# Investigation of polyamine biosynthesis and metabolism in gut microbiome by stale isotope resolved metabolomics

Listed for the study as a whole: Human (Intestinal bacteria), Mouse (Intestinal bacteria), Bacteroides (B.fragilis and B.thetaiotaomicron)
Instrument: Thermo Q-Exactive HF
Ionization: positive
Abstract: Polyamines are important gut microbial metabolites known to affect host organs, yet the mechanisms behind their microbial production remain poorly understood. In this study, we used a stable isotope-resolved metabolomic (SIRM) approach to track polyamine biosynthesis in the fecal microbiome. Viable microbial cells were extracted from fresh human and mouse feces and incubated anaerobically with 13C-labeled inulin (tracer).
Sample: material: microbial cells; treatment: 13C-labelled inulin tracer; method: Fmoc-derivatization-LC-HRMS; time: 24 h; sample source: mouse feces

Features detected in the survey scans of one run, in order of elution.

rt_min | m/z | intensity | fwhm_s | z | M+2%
19.65 | 281.0506 | 1.2e6 | 200 | - | -
19.65 | 108.0527 | 1.0e6 | 2 | - | -
19.65 | 149.0447 | 6.7e5 | 4 | - | -
19.66 | 83.0860 | 8.2e5 | 5 | - | -
19.66 | 97.1015 | 7.2e5 | 13 | 1 | -
19.66 | 100.0841 | 6.5e5 | 211 | - | -
19.67 | 139.1115 | 1.5e6 | 3 | - | -
19.67 | 108.0529 | 9.6e5 | 2 | - | -
19.67 | 299.0784 | 6.5e5 | 184 | - | -
19.67 | 130.1225 | 5.2e5 | 4 | - | -
19.68 | 80.0501 | 9.5e5 | 2 | - | -
19.68 | 106.9921 | 7.1e5 | 4 | - | -
19.69 | 120.0236 | 1.2e6 | 3 | - | -
19.70 | 130.0080 | 1.1e6 | 2 | - | -
19.71 | 137.1323 | 1.0e6 | 12 | - | -
19.71 | 87.0445 | 6.3e5 | 8 | - | -
19.72 | 130.9662 | 8.2e5 | 4 | - | -
19.72 | 130.1542 | 8.0e5 | 9 | - | -
19.72 | 137.0595 | 6.5e5 | 21 | - | -
19.73 | 130.0080 | 1.2e6 | 1 | - | -
19.73 | 85.0653 | 9.6e5 | 2 | - | -
19.74 | 130.1225 | 5.6e5 | 4 | - | -
19.75 | 114.0915 | 2.7e6 | 30 | - | -
19.76 | 102.1280 | 1.7e6 | 10 | - | -
19.76 | 120.0236 | 1.2e6 | 3 | - | -
19.76 | 143.0394 | 7.7e5 | 24 | - | -
19.76 | 91.0394 | 1.8e6 | 3 | - | -
19.76 | 149.0447 | 6.0e5 | 3 | - | -
19.77 | 87.0809 | 9.1e5 | 9 | - | -
19.78 | 81.0704 | 2.2e6 | 2 | - | -
19.78 | 80.0500 | 1.1e6 | 7 | - | -
19.78 | 79.0548 | 1.9e6 | 4 | - | -
19.79 | 85.0653 | 9.1e5 | 1 | - | -
19.79 | 106.9921 | 7.4e5 | 9 | - | -
19.79 | 130.1227 | 5.2e5 | 13 | 1 | -
19.79 | 130.0080 | 1.1e6 | 5 | - | -
19.81 | 120.0236 | 1.2e6 | 2 | - | -
19.82 | 87.0445 | 5.8e5 | 9 | - | -
19.83 | 85.0653 | 9.4e5 | 14 | - | -
19.83 | 97.1015 | 6.8e5 | 12 | - | -
19.83 | 149.0447 | 5.6e5 | 4 | - | -
19.84 | 91.0394 | 1.8e6 | 5 | 1 | -
19.84 | 79.0548 | 2.0e6 | 6 | - | -
19.86 | 149.0447 | 6.0e5 | 4 | - | -
19.87 | 101.0964 | 1.7e6 | 12 | - | -
19.87 | 121.1012 | 8.5e5 | 3 | - | -
19.88 | 149.9773 | 6.5e5 | 11 | - | -
19.88 | 130.1542 | 8.0e5 | 14 | - | -
19.89 | 115.1118 | 1.2e6 | 3 | - | -
19.90 | 136.0214 | 1.9e6 | 10 | - | -
19.90 | 271.2626 | 6.1e5 | 205 | - | -
19.90 | 88.0761 | 5.6e5 | 7 | - | -
19.91 | 81.0704 | 2.3e6 | 1 | 1 | -
19.91 | 130.0080 | 1.2e6 | 2 | - | -
19.91 | 137.1323 | 1.0e6 | 3 | - | -
19.92 | 130.1545 | 7.4e5 | 12 | - | -
19.92 | 102.0916 | 7.1e5 | 38 | - | -
19.92 | 130.9662 | 8.7e5 | 7 | - | -
19.94 | 109.1014 | 5.6e5 | 13 | - | -
19.95 | 88.1125 | 9.3e5 | 11 | 1 | -
19.95 | 87.0445 | 6.0e5 | 5 | - | -
19.95 | 102.1280 | 1.7e6 | 6 | - | -
19.95 | 120.0237 | 1.3e6 | 12 | - | -
19.95 | 130.1545 | 7.0e5 | 7 | - | -
19.95 | 102.0133 | 5.5e5 | 4 | - | -
19.99 | 130.0080 | 1.1e6 | 5 | - | -
19.99 | 149.9773 | 6.1e5 | 3 | - | -
19.99 | 149.0447 | 5.9e5 | 4 | - | -
20.00 | 129.1274 | 8.7e5 | 7 | - | -
20.00 | 113.0962 | 5.7e5 | 14 | - | -
20.00 | 79.0548 | 1.9e6 | 6 | - | -
20.00 | 91.0394 | 1.9e6 | 10 | - | -
20.00 | 115.1118 | 1.1e6 | 4 | - | -
20.00 | 150.0265 | 9.7e5 | 21 | - | -
20.00 | 121.1012 | 8.6e5 | 8 | - | -
20.00 | 83.0860 | 7.3e5 | 9 | - | -
20.04 | 101.0600 | 3.4e6 | 1 | - | -
20.04 | 99.5125 | 6.9e5 | 1 | - | -
20.04 | 85.0653 | 5.8e5 | 4 | - | -
20.05 | 89.0601 | 2.7e6 | 2 | - | -
20.05 | 79.0548 | 1.1e6 | 2 | - | -
20.05 | 137.1323 | 6.1e5 | 3 | - | -
20.06 | 81.0704 | 1.4e6 | 3 | - | -
20.08 | 99.5124 | 1.3e6 | 3 | - | -
20.08 | 79.0546 | 7.8e5 | 3 | - | -
20.10 | 128.9507 | 1.5e6 | 7 | 1 | -
20.10 | 281.0500 | 7.3e5 | 7 | - | -
20.12 | 115.9640 | 9.6e5 | 6 | - | -
20.15 | 158.0024 | 1.4e6 | 7 | 1 | -
20.15 | 116.0524 | 9.2e5 | 4 | - | -
20.15 | 115.1116 | 7.0e5 | 4 | - | -
20.15 | 143.9584 | 5.9e5 | 4 | - | -
20.34 | 114.0915 | 6.5e5 | 4 | - | -
20.34 | 115.9643 | 6.2e5 | 3 | - | -
20.37 | 91.0394 | 1.8e6 | 2 | - | -
20.37 | 81.0704 | 1.6e6 | 2 | 1 | -
20.37 | 79.0548 | 1.4e6 | 2 | 1 | -
20.37 | 101.0964 | 1.3e6 | 2 | - | -
20.37 | 116.0527 | 1.2e6 | 2 | - | -
20.37 | 115.1118 | 9.2e5 | 2 | - | -
20.37 | 129.1274 | 7.5e5 | 2 | - | -
20.37 | 83.0860 | 7.2e5 | 2 | - | -
20.37 | 85.0653 | 7.1e5 | 2 | - | -
20.37 | 136.0214 | 6.9e5 | 4 | 1 | 6
20.37 | 97.1015 | 6.1e5 | 2 | - | -
20.37 | 143.1428 | 5.8e5 | 2 | - | -
20.37 | 93.0702 | 5.7e5 | 2 | - | -
20.38 | 128.9508 | 3.8e6 | 4 | 1 | -
20.38 | 158.0027 | 2.8e6 | 4 | 1 | -
20.38 | 299.0613 | 2.6e6 | 5 | - | -
20.38 | 371.1007 | 2.0e6 | 5 | 1 | 16
20.38 | 153.1272 | 1.8e6 | 2 | 1 | -
20.38 | 135.1167 | 1.6e6 | 4 | - | -
20.38 | 279.1587 | 1.3e6 | 2 | 1 | 2
20.38 | 121.1012 | 1.3e6 | 6 | - | -
20.38 | 171.1490 | 1.1e6 | 5 | 1 | -
20.38 | 114.0915 | 1.1e6 | 2 | - | -
20.38 | 130.9663 | 8.5e5 | 2 | - | -
20.38 | 140.9510 | 8.1e5 | 5 | 1 | -
20.38 | 137.1323 | 8.0e5 | 2 | 1 | -
20.38 | 224.0626 | 8.0e5 | 5 | - | -
20.38 | 139.1115 | 6.9e5 | 2 | 1 | -
20.38 | 298.0810 | 6.6e5 | 5 | - | -
20.38 | 176.9717 | 6.2e5 | 2 | - | -
20.38 | 205.0857 | 6.0e5 | 2 | 1 | -
20.38 | 299.0785 | 5.3e5 | 3 | 1 | -
20.38 | 115.9642 | 6.7e5 | 2 | - | -
20.44 | 297.0821 | 3.5e6 | 2 | - | -
20.44 | 158.0027 | 3.3e6 | 2 | - | -
20.44 | 135.1167 | 1.8e6 | 2 | 1 | -
20.44 | 281.0506 | 1.1e6 | 2 | - | -
20.44 | 83.0860 | 7.3e5 | 2 | 1 | -
20.44 | 97.1015 | 7.0e5 | 2 | 1 | -
20.44 | 93.0703 | 6.3e5 | 2 | - | -
20.44 | 214.0893 | 5.7e5 | 6 | 1 | -
20.45 | 89.0601 | 3.4e6 | 3 | 1 | 5
20.45 | 81.0704 | 1.7e6 | 2 | 1 | -
20.45 | 116.0526 | 1.4e6 | 4 | 1 | 4
20.45 | 115.1119 | 1.1e6 | 2 | - | -
20.45 | 129.1274 | 8.6e5 | 3 | 1 | -
20.45 | 143.1429 | 6.5e5 | 4 | - | -
20.45 | 176.9717 | 6.3e5 | 3 | - | -
20.45 | 111.1170 | 5.5e5 | 4 | 1 | -
20.48 | 115.1117 | 9.0e5 | 3 | - | -
20.48 | 107.0855 | 7.7e5 | 5 | - | -
20.48 | 93.0701 | 5.7e5 | 3 | - | -
20.49 | 81.0703 | 1.5e6 | 4 | - | -
20.51 | 158.9610 | 3.6e6 | 4 | - | -
20.51 | 128.9508 | 3.0e6 | 4 | 1 | -
20.51 | 158.0026 | 2.4e6 | 4 | - | -
20.51 | 297.0820 | 2.3e6 | 3 | - | -
20.51 | 153.1271 | 1.4e6 | 4 | - | -
20.51 | 299.0613 | 1.3e6 | 3 | - | -
20.51 | 371.1006 | 9.5e5 | 3 | 1 | 15
20.51 | 114.0914 | 8.8e5 | 4 | - | -
20.51 | 129.1273 | 7.5e5 | 4 | - | -
20.51 | 130.9661 | 7.0e5 | 4 | - | -
20.51 | 137.1322 | 6.3e5 | 4 | - | -
20.51 | 139.1115 | 5.7e5 | 4 | - | -
20.56 | 81.0703 | 1.1e6 | 2 | - | -
20.58 | 79.0547 | 1.5e6 | 3 | - | -
20.58 | 91.0393 | 2.1e6 | 6 | - | -
20.58 | 116.0527 | 1.5e6 | 3 | - | -
20.61 | 81.0704 | 1.9e6 | 4 | - | -
20.61 | 79.0548 | 1.7e6 | 2 | - | -
20.61 | 101.0963 | 1.6e6 | 5 | - | -
20.61 | 107.0855 | 9.4e5 | 6 | - | -
20.62 | 130.9662 | 8.4e5 | 6 | 1 | -
20.63 | 115.9642 | 6.1e5 | 2 | - | -
20.66 | 79.0547 | 1.7e6 | 3 | - | -
20.67 | 89.0601 | 3.7e6 | 2 | - | -
20.67 | 81.0704 | 2.0e6 | 3 | - | -
20.67 | 139.1115 | 8.9e5 | 7 | - | -
20.67 | 129.1273 | 8.8e5 | 7 | - | -
20.67 | 87.0809 | 8.5e5 | 9 | - | -
20.67 | 143.1428 | 7.3e5 | 7 | - | -
20.67 | 93.0702 | 7.1e5 | 9 | - | -
20.70 | 137.1323 | 1.1e6 | 2 | - | -
20.70 | 140.9510 | 9.2e5 | 8 | - | -
20.70 | 299.0613 | 3.5e6 | 2 | - | -
20.70 | 79.0548 | 1.9e6 | 1 | - | -
20.70 | 121.1012 | 1.6e6 | 4 | 1 | -
20.70 | 115.1119 | 1.2e6 | 2 | 1 | -
20.70 | 83.0860 | 9.3e5 | 9 | 1 | -
20.70 | 176.9717 | 6.9e5 | 3 | - | -
20.70 | 300.0603 | 6.4e5 | 2 | - | -
20.73 | 281.0503 | 2.3e6 | 2 | - | -
21.38 | 87.0809 | 5.2e5 | 2 | - | -
21.40 | 146.9611 | 5.2e5 | 7 | - | -
21.41 | 299.0613 | 3.3e6 | 2 | - | -
21.41 | 136.0213 | 1.1e6 | 4 | - | -
21.41 | 87.0809 | 9.4e5 | 4 | - | -
21.41 | 176.9716 | 7.7e5 | 3 | - | -
21.41 | 300.0602 | 5.8e5 | 2 | - | -
21.42 | 184.9852 | 8.7e5 | 6 | 1 | 35
21.42 | 114.9563 | 8.2e5 | 6 | - | -
21.42 | 161.9693 | 7.0e5 | 8 | - | -
21.42 | 145.9541 | 5.3e5 | 5 | - | -
21.44 | 101.0963 | 1.7e6 | 7 | - | -
21.45 | 91.0393 | 2.8e6 | 8 | - | -
21.45 | 99.5124 | 2.1e6 | 5 | - | -
21.45 | 115.9641 | 2.0e6 | 6 | - | -
21.45 | 83.0860 | 1.1e6 | 7 | - | -
21.45 | 139.1115 | 1.1e6 | 11 | - | -
21.45 | 93.0702 | 1.0e6 | 10 | 1 | -
21.45 | 100.5102 | 1.0e6 | 5 | - | -
21.45 | 111.1169 | 8.0e5 | 6 | - | -
21.45 | 117.9595 | 7.8e5 | 7 | - | -
21.45 | 127.1117 | 7.6e5 | 10 | - | -
21.45 | 116.9719 | 7.5e5 | 6 | - | -
21.45 | 80.0500 | 5.9e5 | 8 | - | -
21.47 | 143.9586 | 1.4e6 | 4 | - | -
21.47 | 131.1622 | 1.3e6 | 8 | - | -
21.56 | 137.1322 | 1.2e6 | 5 | 1 | -
21.57 | 81.0704 | 3.0e6 | 7 | - | -
21.57 | 371.1005 | 2.9e6 | 7 | 1 | 17
21.57 | 91.0393 | 2.9e6 | 3 | 1 | -
21.57 | 135.1166 | 2.7e6 | 8 | - | -
21.57 | 279.1587 | 2.5e6 | 7 | - | -
21.57 | 101.0963 | 2.2e6 | 3 | - | -
21.57 | 121.1011 | 1.9e6 | 7 | - | -
21.57 | 108.0526 | 1.4e6 | 15 | 1 | -
21.57 | 139.1115 | 1.3e6 | 4 | 1 | -
21.57 | 83.0860 | 1.3e6 | 4 | - | -
21.57 | 224.0626 | 1.2e6 | 7 | 1 | 7
21.57 | 205.0856 | 1.1e6 | 7 | - | -
21.57 | 298.0810 | 1.1e6 | 7 | - | -
21.57 | 214.0892 | 1.0e6 | 7 | 1 | -
21.57 | 225.0600 | 8.7e5 | 7 | - | -
21.57 | 141.9584 | 8.1e5 | 14 | - | -
21.57 | 299.0785 | 7.5e5 | 7 | - | -
21.57 | 105.0530 | 7.1e5 | 5 | - | -
21.57 | 127.1117 | 7.0e5 | 4 | - | -
21.57 | 225.0425 | 6.8e5 | 7 | - | -
21.57 | 391.2835 | 6.1e5 | 5 | - | -
21.57 | 271.2626 | 5.3e5 | 7 | - | -
21.57 | 93.0702 | 9.6e5 | 2 | - | -
21.57 | 150.0264 | 7.8e5 | 6 | - | -
21.57 | 149.0446 | 6.2e5 | 3 | - | -
21.57 | 355.0690 | 5.2e5 | 7 | 1 | 17
21.59 | 281.0501 | 3.4e6 | 3 | - | -
21.59 | 95.0858 | 7.5e5 | 6 | - | -
21.60 | 130.9662 | 1.2e6 | 13 | - | -
21.61 | 79.0547 | 2.6e6 | 8 | 1 | -
21.61 | 131.1622 | 1.1e6 | 5 | - | -
21.61 | 148.9768 | 5.5e5 | 2 | - | -
21.63 | 281.0502 | 3.1e6 | 2 | - | -
21.64 | 81.0704 | 2.7e6 | 2 | 1 | -
21.64 | 91.0393 | 2.6e6 | 3 | - | -
21.64 | 171.1488 | 2.1e6 | 1 | - | -
21.64 | 101.0963 | 2.1e6 | 3 | - | -
21.64 | 114.0914 | 1.9e6 | 1 | - | -
21.64 | 121.1011 | 1.8e6 | 1 | 1 | -
21.64 | 115.1118 | 1.5e6 | 1 | 1 | -
21.64 | 87.0809 | 1.2e6 | 6 | 1 | -
21.64 | 129.1273 | 1.2e6 | 1 | 1 | -
21.64 | 97.1015 | 1.0e6 | 15 | - | -
21.64 | 140.9509 | 9.5e5 | 1 | - | -
21.64 | 111.1169 | 8.7e5 | 8 | - | -
21.64 | 87.0445 | 6.3e5 | 6 | - | -
21.64 | 149.0447 | 5.6e5 | 1 | - | -
21.64 | 113.0961 | 5.6e5 | 1 | 1 | -
21.64 | 355.0690 | 5.4e5 | 1 | - | -
21.64 | 121.0647 | 5.2e5 | 1 | - | -
21.69 | 101.0964 | 2.7e6 | 1 | - | -
21.69 | 106.9921 | 1.2e6 | 1 | - | -
21.69 | 92.0624 | 1.1e6 | 1 | - | -
21.69 | 81.0453 | 8.9e5 | 1 | - | -
21.70 | 136.0213 | 1.6e6 | 3 | - | -
21.70 | 137.1322 | 1.6e6 | 3 | - | -
21.70 | 143.1429 | 1.2e6 | 2 | - | -
21.70 | 105.0530 | 9.2e5 | 3 | - | -
21.70 | 99.5125 | 1.4e6 | 4 | - | -
21.70 | 143.9587 | 9.0e5 | 4 | - | -
21.70 | 100.5102 | 5.1e5 | 3 | - | -
21.73 | 282.0494 | 1.2e6 | 2 | - | -
21.73 | 283.0468 | 7.0e5 | 5 | - | -
21.74 | 139.1115 | 1.7e6 | 5 | - | -
21.74 | 85.0653 | 1.6e6 | 5 | 1 | -
21.74 | 87.0809 | 1.5e6 | 6 | - | -
21.74 | 81.0452 | 1.1e6 | 2 | - | -
21.74 | 92.0624 | 6.6e5 | 2 | - | -
21.76 | 87.0921 | 7.2e5 | 3 | - | -
21.76 | 85.0765 | 6.6e5 | 3 | - | -
21.76 | 83.0609 | 5.5e5 | 3 | - | -
21.77 | 107.0856 | 1.7e6 | 11 | - | -
21.77 | 93.0702 | 1.4e6 | 6 | - | -
21.77 | 143.1428 | 1.3e6 | 3 | - | -
21.77 | 127.1117 | 9.7e5 | 6 | - | -
21.77 | 105.0530 | 9.6e5 | 9 | - | -
21.77 | 149.9772 | 6.3e5 | 12 | - | -
21.77 | 136.0213 | 2.0e6 | 4 | - | -
21.77 | 103.0756 | 6.5e5 | 14 | - | -
21.78 | 91.0394 | 3.4e6 | 9 | - | -
21.78 | 111.1170 | 1.1e6 | 9 | - | -
21.79 | 279.1587 | 3.1e6 | 18 | - | -
21.81 | 87.0921 | 8.7e5 | 3 | - | -
21.81 | 99.0555 | 8.6e5 | 2 | - | -
21.81 | 137.1323 | 1.7e6 | 4 | - | -
21.81 | 299.0785 | 1.2e6 | 18 | 1 | -
21.81 | 391.2835 | 9.7e5 | 18 | - | -
21.82 | 372.1003 | 1.2e6 | 3 | - | -
21.82 | 373.0968 | 7.8e5 | 3 | - | -
21.82 | 81.0453 | 1.3e6 | 2 | - | -
21.83 | 91.0394 | 3.5e6 | 2 | - | -
21.83 | 113.9638 | 3.2e6 | 18 | - | -
21.83 | 124.0869 | 9.9e5 | 2 | - | -
21.83 | 123.0789 | 6.4e5 | 2 | - | -
21.83 | 85.0401 | 6.3e5 | 2 | - | -
21.83 | 106.0779 | 6.3e5 | 3 | - | -
21.83 | 127.1117 | 1.0e6 | 11 | 1 | -
21.85 | 100.5101 | 5.8e5 | 3 | - | -
21.87 | 140.9510 | 1.7e6 | 4 | - | -
21.87 | 130.0078 | 1.6e6 | 3 | - | -
21.87 | 130.9663 | 1.5e6 | 17 | - | -
21.87 | 131.1622 | 1.5e6 | 15 | - | -
21.87 | 146.9611 | 8.7e5 | 2 | - | -
21.87 | 100.0841 | 8.3e5 | 7 | - | -
21.87 | 176.0131 | 6.3e5 | 3 | - | -
21.87 | 148.9769 | 5.2e5 | 9 | - | -
21.87 | 90.0554 | 1.3e6 | 5 | - | -
21.87 | 88.0761 | 9.5e5 | 15 | - | -
21.87 | 280.1620 | 6.2e5 | 23 | - | -
21.88 | 115.1118 | 2.0e6 | 14 | - | -
21.88 | 205.0857 | 1.6e6 | 18 | 1 | -
21.88 | 87.0921 | 6.3e5 | 2 | - | -
21.88 | 91.0394 | 3.8e6 | 12 | - | -
21.88 | 79.0548 | 3.7e6 | 7 | - | -
21.88 | 116.0527 | 2.5e6 | 14 | - | -
21.88 | 137.1323 | 1.9e6 | 3 | 1 | -
21.88 | 87.0809 | 1.5e6 | 5 | - | -
21.88 | 93.0702 | 1.4e6 | 5 | - | -
21.88 | 214.0892 | 1.4e6 | 26 | - | -
21.88 | 95.0859 | 1.2e6 | 10 | - | -
21.88 | 355.0691 | 9.6e5 | 25 | - | -
21.88 | 113.0962 | 8.8e5 | 14 | - | -
21.88 | 97.0651 | 7.8e5 | 21 | - | -
21.88 | 80.0500 | 7.4e5 | 19 | - | -
21.88 | 75.0267 | 5.2e5 | 16 | - | -
21.89 | 101.0964 | 2.7e6 | 11 | - | -
21.89 | 111.0806 | 5.7e5 | 21 | - | -
21.89 | 224.0669 | 5.4e5 | 6 | - | -
21.90 | 139.1115 | 1.8e6 | 12 | - | -
21.93 | 141.9584 | 3.8e6 | 18 | 1 | -
21.93 | 159.9689 | 1.1e6 | 7 | - | -
21.95 | 126.9554 | 5.7e5 | 18 | - | -
21.96 | 181.0645 | 1.4e6 | 19 | - | -
21.96 | 93.0703 | 1.3e6 | 4 | - | -
21.96 | 101.0964 | 2.6e6 | 5 | - | -
21.96 | 87.0445 | 9.0e5 | 19 | - | -
21.96 | 76.0399 | 5.6e5 | 17 | - | -
21.97 | 95.0859 | 1.2e6 | 2 | 1 | -
21.97 | 121.0648 | 8.7e5 | 26 | - | -
21.97 | 119.0856 | 8.7e5 | 26 | - | -
21.97 | 85.0401 | 6.9e5 | 1 | - | -
21.97 | 161.0958 | 5.7e5 | 26 | 1 | -
21.98 | 79.0548 | 3.7e6 | 12 | - | -
21.98 | 136.0214 | 2.0e6 | 8 | 1 | -
21.98 | 300.0602 | 1.3e6 | 11 | 1 | -
21.99 | 137.1323 | 1.8e6 | 1 | - | -
21.99 | 123.0441 | 8.6e5 | 25 | - | -
21.99 | 135.1167 | 3.8e6 | 26 | - | -
21.99 | 121.1012 | 2.9e6 | 26 | - | -
21.99 | 83.0860 | 1.8e6 | 10 | - | -
21.99 | 140.9510 | 1.8e6 | 3 | - | -
21.99 | 139.1116 | 1.8e6 | 9 | - | -
21.99 | 87.0809 | 1.7e6 | 9 | - | -
21.99 | 298.0810 | 1.5e6 | 18 | - | -
21.99 | 97.1015 | 1.4e6 | 26 | - | -
21.99 | 93.0702 | 1.4e6 | 5 | 1 | -
21.99 | 100.0841 | 7.9e5 | 9 | - | -
21.99 | 133.1010 | 6.3e5 | 25 | - | -
21.99 | 75.0447 | 6.0e5 | 17 | - | -
21.99 | 116.9720 | 5.8e5 | 4 | - | -
22.00 | 224.0627 | 1.8e6 | 26 | - | -
22.00 | 111.1170 | 1.1e6 | 11 | - | -
22.00 | 127.1117 | 1.0e6 | 9 | - | -
22.00 | 271.2627 | 8.8e5 | 11 | - | -
22.00 | 159.0650 | 8.1e5 | 26 | - | -
22.00 | 102.0633 | 6.3e5 | 21 | 1 | -
22.00 | 117.0911 | 5.5e5 | 26 | - | -
22.00 | 103.0868 | 5.9e5 | 10 | - | -
22.01 | 301.0579 | 8.8e5 | 21 | - | -
22.01 | 137.0595 | 8.0e5 | 26 | - | -
22.01 | 85.0765 | 6.0e5 | 10 | - | -
22.01 | 225.0425 | 1.2e6 | 19 | - | -
22.01 | 183.0802 | 5.4e5 | 26 | - | -
22.03 | 98.5124 | 1.1e6 | 8 | - | -
22.03 | 83.0609 | 6.0e5 | 3 | - | -
22.06 | 92.0624 | 1.7e6 | 2 | - | -
22.06 | 123.1168 | 1.1e6 | 25 | - | -
22.06 | 91.0546 | 8.6e5 | 15 | - | -
22.06 | 106.0779 | 8.1e5 | 2 | - | -
22.06 | 105.0337 | 5.2e5 | 3 | - | -
22.06 | 101.0964 | 2.6e6 | 5 | - | -
22.07 | 176.9717 | 8.4e5 | 4 | - | -
22.08 | 81.0453 | 1.6e6 | 11 | - | -
22.08 | 95.0859 | 1.1e6 | 5 | - | -
22.08 | 99.0556 | 8.4e5 | 7 | - | -
22.08 | 149.1323 | 5.7e5 | 25 | - | -
